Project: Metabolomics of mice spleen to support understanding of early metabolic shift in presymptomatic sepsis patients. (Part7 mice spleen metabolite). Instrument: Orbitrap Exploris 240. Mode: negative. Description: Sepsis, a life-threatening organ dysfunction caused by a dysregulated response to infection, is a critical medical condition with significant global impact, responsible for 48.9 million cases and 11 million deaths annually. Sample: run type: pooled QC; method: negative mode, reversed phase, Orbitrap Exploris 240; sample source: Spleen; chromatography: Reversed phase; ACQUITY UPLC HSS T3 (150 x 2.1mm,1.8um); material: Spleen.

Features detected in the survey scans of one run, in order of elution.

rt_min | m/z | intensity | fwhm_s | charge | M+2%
6.70 | 440.035 | 4.8e5 | 3 | 1 | -
6.70 | 330.204 | 4.6e5 | 3 | 1 | -
6.70 | 364.188 | 2.9e5 | 3 | 1 | 12
6.70 | 409.106 | 2.6e5 | 3 | - | -
6.70 | 430.006 | 2.3e5 | 3 | - | -
6.70 | 444.197 | 2.0e5 | 3 | - | -
6.70 | 395.037 | 1.1e5 | 3 | - | -
6.70 | 363.100 | 1.0e5 | 2 | - | -
6.70 | 478.181 | 8.0e4 | 3 | - | -
6.73 | 427.256 | 6.8e4 | 3 | - | -
6.73 | 387.139 | 6.2e4 | 3 | - | -
6.74 | 136.910 | 4.3e5 | 62 | - | -
6.74 | 316.167 | 3.3e5 | 3 | - | -
6.74 | 405.251 | 2.8e5 | 3 | 1 | -
6.74 | 490.181 | 1.4e5 | 3 | 1 | -
6.74 | 185.845 | 1.3e5 | 17 | - | -
6.74 | 412.165 | 7.6e4 | 3 | - | -
6.74 | 341.935 | 6.9e4 | 5 | - | -
6.74 | 371.230 | 6.1e4 | 3 | - | -
6.74 | 332.163 | 5.8e4 | 3 | - | -
6.75 | 121.029 | 1.4e5 | 4 | - | -
6.75 | 452.238 | 1.1e5 | 3 | - | -
6.75 | 414.180 | 9.3e4 | 3 | - | -
6.75 | 227.104 | 8.2e4 | 3 | - | -
6.75 | 545.253 | 7.9e4 | 3 | - | -
6.75 | 359.055 | 6.1e4 | 3 | - | -
6.75 | 350.172 | 5.8e4 | 2 | - | -
6.76 | 126.881 | 3.5e5 | 44 | - | -
6.76 | 243.135 | 3.3e5 | 3 | - | -
6.76 | 320.162 | 1.8e5 | 3 | - | -
6.76 | 492.197 | 1.4e5 | 3 | - | -
6.76 | 357.128 | 1.3e5 | 3 | - | -
6.76 | 334.177 | 9.0e4 | 3 | - | -
6.76 | 401.241 | 8.4e4 | 3 | - | -
6.76 | 374.222 | 7.4e4 | 3 | - | -
6.76 | 300.135 | 6.3e4 | 3 | - | -
6.76 | 275.105 | 6.0e4 | 3 | - | -
6.77 | 412.050 | 5.0e5 | 3 | - | -
6.77 | 399.261 | 2.8e5 | 3 | 1 | -
6.77 | 660.279 | 2.2e5 | 3 | 1 | -
6.77 | 391.149 | 1.3e5 | 3 | - | -
6.77 | 555.319 | 1.3e5 | 3 | - | -
6.77 | 164.836 | 1.2e5 | 17 | - | -
6.77 | 345.143 | 1.2e5 | 3 | - | -
6.77 | 372.214 | 9.3e4 | 3 | - | -
6.77 | 238.858 | 7.4e4 | 11 | - | -
6.78 | 183.848 | 2.3e5 | 17 | - | -
6.78 | 307.130 | 1.7e5 | 3 | - | -
6.78 | 149.887 | 1.7e5 | 41 | - | -
6.78 | 159.066 | 5.8e4 | 5 | - | -
6.79 | 162.839 | 3.5e5 | 17 | - | -
6.79 | 128.878 | 2.3e5 | 30 | - | -
6.79 | 172.868 | 2.2e5 | 40 | - | -
6.79 | 132.868 | 1.7e5 | 17 | - | -
6.79 | 248.887 | 1.4e5 | 10 | - | -
6.79 | 229.874 | 1.3e5 | 18 | - | -
6.79 | 134.865 | 1.3e5 | 17 | - | -
6.79 | 344.219 | 1.1e5 | 3 | - | -
6.79 | 331.141 | 9.4e4 | 3 | - | -
6.79 | 219.845 | 7.6e4 | 9 | - | -
6.79 | 205.840 | 6.9e4 | 7 | - | -
6.79 | 383.230 | 6.3e4 | 5 | - | -
6.79 | 458.212 | 5.5e4 | 3 | - | -
6.80 | 160.842 | 3.7e5 | 16 | - | -
6.80 | 513.255 | 3.5e5 | 3 | 1 | 7
6.80 | 170.871 | 2.9e5 | 40 | - | -
6.80 | 435.238 | 1.7e5 | 3 | 1 | -
6.80 | 187.861 | 1.1e5 | 16 | - | -
6.80 | 157.872 | 1.1e5 | 40 | - | -
6.80 | 163.929 | 1.1e5 | 44 | - | -
6.80 | 153.900 | 1.0e5 | 17 | - | -
6.80 | 462.257 | 9.5e4 | 3 | - | -
6.80 | 445.267 | 6.2e4 | 3 | - | -
6.80 | 360.194 | 5.4e4 | 5 | - | -
6.82 | 293.114 | 2.5e5 | 3 | - | -
6.82 | 138.907 | 1.4e5 | 65 | - | -
6.82 | 364.201 | 1.2e5 | 3 | - | -
6.82 | 189.858 | 8.0e4 | 17 | - | -
6.82 | 391.220 | 7.6e4 | 3 | - | -
6.83 | 461.089 | 8.1e4 | 3 | - | -
6.83 | 545.223 | 7.0e4 | 3 | - | -
6.84 | 606.388 | 2.4e5 | 3 | - | -
6.84 | 428.202 | 1.8e5 | 3 | - | -
6.84 | 444.197 | 1.1e5 | 3 | - | -
6.84 | 531.186 | 9.9e4 | 3 | - | -
6.84 | 112.988 | 8.9e4 | 4 | - | -
6.84 | 563.125 | 8.3e4 | 3 | - | -
6.84 | 425.027 | 7.4e4 | 3 | - | -
6.84 | 271.065 | 7.0e4 | 3 | - | -
6.84 | 366.044 | 5.5e4 | 3 | - | -
6.85 | 377.081 | 4.8e5 | 3 | 1 | 39
6.85 | 345.143 | 4.5e5 | 3 | - | -
6.85 | 402.021 | 3.9e5 | 3 | 1 | 58
6.85 | 330.204 | 3.2e5 | 3 | - | -
6.85 | 367.052 | 2.6e5 | 3 | - | -
6.85 | 445.068 | 2.2e5 | 3 | - | -
6.85 | 413.131 | 2.2e5 | 3 | 1 | -
6.85 | 420.083 | 2.1e5 | 3 | - | -
6.85 | 418.084 | 2.1e5 | 3 | - | -
6.85 | 313.132 | 1.6e5 | 3 | - | -
